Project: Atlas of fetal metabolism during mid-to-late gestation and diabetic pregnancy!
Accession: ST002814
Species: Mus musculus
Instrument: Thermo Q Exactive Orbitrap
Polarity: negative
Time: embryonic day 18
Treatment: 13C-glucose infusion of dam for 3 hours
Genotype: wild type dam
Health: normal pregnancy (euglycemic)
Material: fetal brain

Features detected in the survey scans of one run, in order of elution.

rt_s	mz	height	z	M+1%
543	245.026	3.6e4	-	-
543	435.051	3.1e4	-	-
543	252.037	2.4e4	-	-
546	96.957	1.9e5	-	-
546	355.007	1.9e5	-	-
546	133.022	1.7e5	-	-
546	201.036	1.7e5	-	-
546	366.106	1.7e5	-	-
546	135.943	1.7e5	-	-
546	361.010	1.6e5	-	-
546	118.012	1.4e5	-	-
546	255.910	1.4e5	-	-
546	398.952	1.4e5	-	-
546	133.998	1.4e5	-	-
546	543.025	1.2e5	-	-
546	479.075	1.1e5	-	-
546	512.818	1.1e5	-	-
546	239.075	1.1e5	-	-
546	133.020	9.4e4	-	-
546	96.963	9.0e4	-	-
546	137.023	8.5e4	-	-
546	225.059	8.3e4	-	-
546	125.022	7.9e4	-	-
546	96.975	7.5e4	-	-
546	382.992	7.4e4	-	-
546	496.928	6.7e4	-	-
546	225.983	6.6e4	-	-
546	219.034	6.3e4	-	-
546	134.020	6.2e4	-	-
546	133.004	6.1e4	-	-
546	364.982	5.8e4	-	-
546	206.065	5.7e4	-	-
546	159.028	5.6e4	-	-
546	256.915	5.5e4	-	-
546	325.182	4.9e4	-	-
546	235.011	4.8e4	-	-
546	96.973	4.7e4	-	-
546	272.999	4.7e4	-	-
546	375.007	4.5e4	-	-
546	134.025	4.3e4	-	-
546	457.982	3.9e4	-	-
546	412.866	3.7e4	-	-
546	96.981	3.4e4	-	-
546	298.859	3.0e4	-	-
546	135.004	3.0e4	-	-
546	237.979	2.8e4	-	-
549	238.975	1.8e5	-	-
549	276.023	1.8e5	-	-
549	308.055	1.7e5	-	-
549	396.988	1.6e5	-	-
549	314.878	1.2e5	-	-
549	264.037	1.2e5	-	-
549	316.951	1.2e5	-	-
549	414.842	1.1e5	-	-
549	416.963	9.3e4	-	-
549	362.013	9.3e4	-	-
549	318.986	8.2e4	-	-
549	432.853	7.9e4	-	-
549	362.993	7.9e4	-	-
549	439.082	7.9e4	-	-
549	256.908	7.4e4	-	-
549	141.017	7.3e4	-	-
549	198.916	7.2e4	-	-
549	231.992	6.9e4	-	-
549	137.938	6.6e4	-	-
549	139.005	5.7e4	-	-
549	519.047	5.6e4	-	-
549	239.978	5.6e4	-	-
549	418.970	5.5e4	-	-
549	175.944	5.3e4	-	-
549	232.996	5.3e4	-	-
549	394.843	5.3e4	-	-
549	72.991	5.1e4	-	-
549	336.997	5.1e4	-	-
549	234.912	4.9e4	-	-
549	219.046	4.2e4	-	-
549	460.993	3.8e4	-	-
549	232.900	3.6e4	-	-
549	240.982	3.2e4	-	-
549	280.033	2.7e4	-	-
552	179.026	2.0e5	-	-
552	294.047	2.0e5	-	-
552	171.999	1.5e5	-	-
552	266.966	1.4e5	-	-
552	295.051	1.4e5	-	-
552	484.983	1.3e5	1	31
552	392.024	1.3e5	-	-
552	132.971	1.3e5	-	-
552	133.053	1.3e5	-	-
552	182.970	9.6e4	-	-
552	133.024	9.1e4	-	-
552	252.922	7.6e4	-	-
552	434.860	7.1e4	-	-
552	135.033	7.1e4	-	-
552	296.054	7.0e4	-	-
552	393.027	6.8e4	-	-
552	378.978	6.6e4	-	-
552	132.998	6.0e4	-	-
552	476.954	6.0e4	-	-
552	510.855	5.2e4	-	-
552	406.031	5.0e4	-	-
552	504.007	4.9e4	-	-
552	232.977	4.4e4	-	-
552	532.837	4.0e4	-	-
552	228.047	3.5e4	-	-
552	258.036	3.5e4	-	-
552	249.147	3.4e4	-	-
552	396.976	3.1e4	-	-
552	330.877	2.9e4	-	-
556	349.019	1.6e5	1	34
556	417.017	1.6e5	-	-
556	182.987	1.2e5	-	-
556	336.884	8.1e4	-	-
556	135.034	7.9e4	-	-
556	206.981	5.8e4	-	-
556	446.973	5.7e4	-	-
556	182.945	5.2e4	-	-
556	322.051	4.2e4	-	-
556	348.023	3.8e4	-	-
556	134.986	3.7e4	-	-
556	283.028	3.6e4	-	-
556	135.039	3.4e4	-	-
556	356.859	3.2e4	-	-
556	166.020	2.8e4	-	-
556	379.926	2.7e4	-	-
559	377.010	1.5e5	-	-
559	535.032	1.5e5	-	-
559	135.045	1.2e5	-	-
559	497.051	9.5e4	-	-
559	411.992	9.4e4	-	-
559	242.032	7.1e4	-	-
559	207.044	6.6e4	-	-
559	312.975	5.5e4	-	-
559	183.028	4.5e4	-	-
559	380.020	4.3e4	-	-
559	323.054	2.9e4	-	-
559	206.992	2.7e4	-	-
559	236.986	2.6e4	-	-
562	289.113	1.7e5	-	-
562	422.022	9.8e4	-	-
562	346.945	9.8e4	-	-
562	390.951	8.1e4	-	-
562	328.935	6.8e4	-	-
562	290.116	6.0e4	-	-
562	426.910	5.2e4	-	-
562	304.980	5.0e4	-	-
562	387.089	4.9e4	-	-
562	228.994	4.7e4	-	-
562	379.015	4.4e4	-	-
562	291.120	3.9e4	-	-
562	587.025	3.7e4	-	-
562	389.955	3.1e4	-	-
562	320.994	2.7e4	-	-
562	763.185	2.5e4	-	-
562	203.102	2.3e4	-	-
562	127.049	1.9e4	-	-
565	282.018	1.6e5	2	42
565	135.011	1.1e5	-	-
565	152.984	9.6e4	-	-
565	685.001	5.4e4	-	-
565	283.523	5.3e4	-	-
565	283.021	5.3e4	-	-
565	523.053	4.2e4	-	-
565	326.971	4.2e4	-	-
565	285.028	3.5e4	-	-
565	364.955	3.1e4	-	-
568	665.209	1.4e5	1	30
568	293.967	1.1e5	-	-
568	310.986	3.1e4	-	-
568	294.012	2.9e4	-	-
568	153.996	2.2e4	-	-
571	338.986	1.4e5	-	-
571	449.030	1.0e5	-	-
571	536.064	7.9e4	-	-
571	723.907	6.2e4	-	-
571	460.024	5.6e4	-	-
571	178.901	4.4e4	-	-
571	312.461	3.4e4	-	-
571	126.001	3.1e4	-	-
571	522.950	2.6e4	-	-
571	195.960	2.4e4	-	-
571	481.046	2.1e4	-	-
571	123.900	1.5e4	-	-
575	252.489	1.2e5	-	-
575	625.929	1.2e5	1	32
575	456.018	7.9e4	-	-
575	276.979	6.8e4	-	-
575	323.026	6.2e4	-	-
575	543.930	6.1e4	-	-
575	549.933	5.8e4	-	-
575	570.959	5.3e4	-	-
575	465.472	3.6e4	-	-
575	576.944	3.5e4	-	-
575	180.519	3.2e4	-	-
575	542.924	2.9e4	-	-
575	641.907	2.6e4	-	-
575	645.917	2.0e4	-	-
575	264.974	1.9e4	-	-
575	144.064	1.8e4	-	-
575	535.943	1.6e4	-	-
578	264.471	1.6e5	-	-
578	516.969	1.4e5	2	35
578	663.019	8.3e4	-	-
578	480.968	6.9e4	-	-
578	545.963	6.2e4	1	27
578	501.038	5.5e4	-	-
578	296.006	5.4e4	-	-
578	271.998	4.9e4	-	-
578	284.976	4.8e4	2	33
578	200.992	4.5e4	-	-
578	424.974	3.5e4	-	-
578	559.903	3.1e4	-	-
578	175.034	2.8e4	-	-
578	407.005	2.8e4	-	-
578	528.455	2.6e4	-	-
578	439.015	2.3e4	-	-
578	885.961	2.3e4	-	-
578	428.024	2.2e4	-	-
578	166.064	2.1e4	-	-
578	717.071	1.7e4	-	-
578	745.889	1.7e4	-	-
578	126.497	1.6e4	-	-
581	519.048	1.9e5	1	39
581	264.037	1.3e5	-	-
581	317.096	1.2e5	-	-
581	282.027	1.1e5	-	-
581	182.954	1.0e5	-	-
581	416.963	9.7e4	-	-
581	766.013	9.1e4	1	34
581	230.995	9.0e4	-	-
581	254.989	8.8e4	-	-
581	415.073	4.8e4	-	-
581	787.989	4.4e4	-	-
581	522.057	4.3e4	-	-
581	302.062	3.0e4	-	-
581	308.976	2.9e4	-	-
581	511.000	2.7e4	-	-
581	748.049	2.7e4	-	-
581	442.971	2.5e4	-	-
581	451.046	2.5e4	-	-
581	770.025	2.4e4	-	-
581	392.900	2.1e4	-	-
581	400.038	2.0e4	-	-
581	200.001	1.4e4	-	-
584	339.033	6.7e4	-	-
584	393.005	5.6e4	-	-
584	160.960	4.9e4	-	-
584	281.002	4.1e4	-	-
584	373.097	3.6e4	-	-
584	260.123	3.1e4	-	-
584	742.063	2.9e4	-	-
584	220.981	2.7e4	-	-
584	388.963	2.6e4	-	-
584	460.176	2.1e4	-	-
584	282.960	1.9e4	-	-
584	275.086	1.4e4	-	-
587	500.079	1.2e5	1	46
587	566.118	7.5e4	-	-
587	569.128	6.4e4	-	-
587	545.098	5.5e4	-	-
587	316.031	4.1e4	-	-
587	647.910	4.1e4	-	-
587	341.106	3.4e4	-	-
587	184.988	3.3e4	-	-
587	262.961	3.3e4	-	-
587	407.050	3.0e4	-	-
587	568.125	2.9e4	-	-
587	349.051	2.0e4	-	-
587	361.016	1.4e4	-	-
587	254.247	1.3e4	-	-
591	274.139	4.8e4	-	-
591	567.123	4.7e4	-	-
591	261.070	3.9e4	-	-
591	263.040	3.8e4	-	-
591	585.090	3.1e4	-	-
591	149.007	2.2e4	-	-
591	243.061	2.0e4	-	-
594	443.013	2.0e5	1	13
594	303.139	1.4e5	-	-
594	545.145	9.9e4	-	-
594	303.028	9.8e4	-	-
594	130.532	9.0e4	-	-
594	200.054	7.9e4	-	-
594	303.067	7.7e4	-	-
594	444.099	7.3e4	-	-
594	705.146	6.7e4	-	-
594	475.083	6.6e4	-	-
594	810.074	6.5e4	-	-
594	479.034	5.4e4	-	-
594	832.048	5.2e4	-	-
594	415.517	5.2e4	-	-
594	521.016	4.2e4	-	-
594	226.034	3.4e4	-	-
594	156.028	3.3e4	-	-
594	182.931	3.0e4	-	-
594	184.934	2.6e4	-	-
594	303.222	2.5e4	-	-
594	285.054	2.3e4	-	-
594	285.122	2.3e4	-	-
594	241.081	1.5e4	-	-
594	133.016	1.1e4	-	-
597	423.039	1.9e5	1	15
597	495.106	1.8e5	1	21
597	492.082	1.8e5	1	19
597	629.152	1.8e5	1	22
597	288.081	1.1e5	-	-
597	513.117	1.0e5	-	-
597	347.045	8.2e4	-	-
597	727.128	8.1e4	-	-
597	187.993	7.9e4	-	-
597	121.517	7.4e4	-	-
597	244.044	6.1e4	-	-
597	75.770	5.6e4	-	-
597	108.036	5.1e4	-	-
597	514.167	4.8e4	-	-
597	341.028	4.1e4	-	-
597	341.036	3.9e4	-	-
597	443.094	3.4e4	-	-
597	155.044	2.8e4	-	-
597	615.254	2.3e4	-	-
597	408.086	2.0e4	-	-
597	423.990	1.7e4	-	-
597	143.010	1.5e4	-	-
597	331.069	1.2e4	-	-
600	168.979	7.4e4	-	-
600	129.041	6.6e4	-	-
600	338.064	4.3e4	-	-
600	303.116	4.0e4	-	-
600	303.008	2.5e4	-	-
600	303.151	2.2e4	-	-
600	441.078	1.7e4	-	-
600	303.125	1.6e4	-	-
600	195.006	1.6e4	-	-
600	330.020	1.6e4	-	-
600	499.984	1.4e4	-	-
600	144.965	1.3e4	-	-
600	221.116	1.2e4	-	-
603	593.154	6.8e4	-	-
603	937.209	3.8e4	-	-
603	182.928	2.6e4	-	-
603	211.994	2.6e4	-	-
603	96.978	2.1e4	-	-
603	381.058	2.1e4	-	-
603	230.984	2.0e4	-	-
603	322.042	1.4e4	-	-
603	193.106	1.3e4	-	-
603	158.080	1.2e4	-	-
603	187.095	1.1e4	-	-
606	271.055	1.7e5	1	8
606	184.966	5.6e4	-	-
606	915.229	4.3e4	1	42
606	259.011	3.9e4	-	-
606	387.042	2.7e4	-	-
606	303.047	2.3e4	-	-
606	185.079	1.9e4	-	-
606	144.028	1.8e4	-	-
606	96.991	1.3e4	-	-
606	618.535	1.3e4	-	-
606	99.043	1.2e4	-	-
606	269.210	1.1e4	-	-
610	667.059	1.7e5	1	41
610	306.065	1.5e5	2	25
610	731.097	1.5e5	1	29
610	569.547	6.0e4	1	32
610	182.945	4.5e4	-	-
610	333.026	4.5e4	-	-
610	822.226	3.8e4	1	38
610	380.012	3.7e4	-	-
610	118.997	3.5e4	-	-
610	393.076	3.2e4	-	-
610	334.024	2.5e4	-	-
610	152.786	2.4e4	-	-
610	329.026	2.3e4	-	-
610	580.537	2.1e4	-	-
610	112.997	1.6e4	-	-
610	184.942	1.6e4	-	-
610	166.042	1.2e4	-	-
613	588.070	1.6e5	1	22
613	254.980	9.8e4	-	-
613	655.105	8.7e4	1	28
613	318.091	6.7e4	-	-
613	649.093	6.6e4	1	30
613	753.078	3.6e4	-	-
613	205.033	3.3e4	-	-
613	293.532	3.1e4	-	-
613	319.076	3.0e4	-	-
613	175.997	2.6e4	-	-
613	829.071	2.0e4	-	-
613	682.106	2.0e4	-	-
613	747.065	1.9e4	-	-
613	677.086	1.8e4	-	-
613	304.059	1.7e4	-	-
613	630.113	1.7e4	-	-
613	807.091	1.7e4	-	-
613	88.002	1.5e4	-	-
613	752.158	1.5e4	-	-
616	744.078	8.9e4	1	29
616	353.002	7.8e4	-	-
616	371.535	6.7e4	2	29
616	210.970	6.6e4	-	-
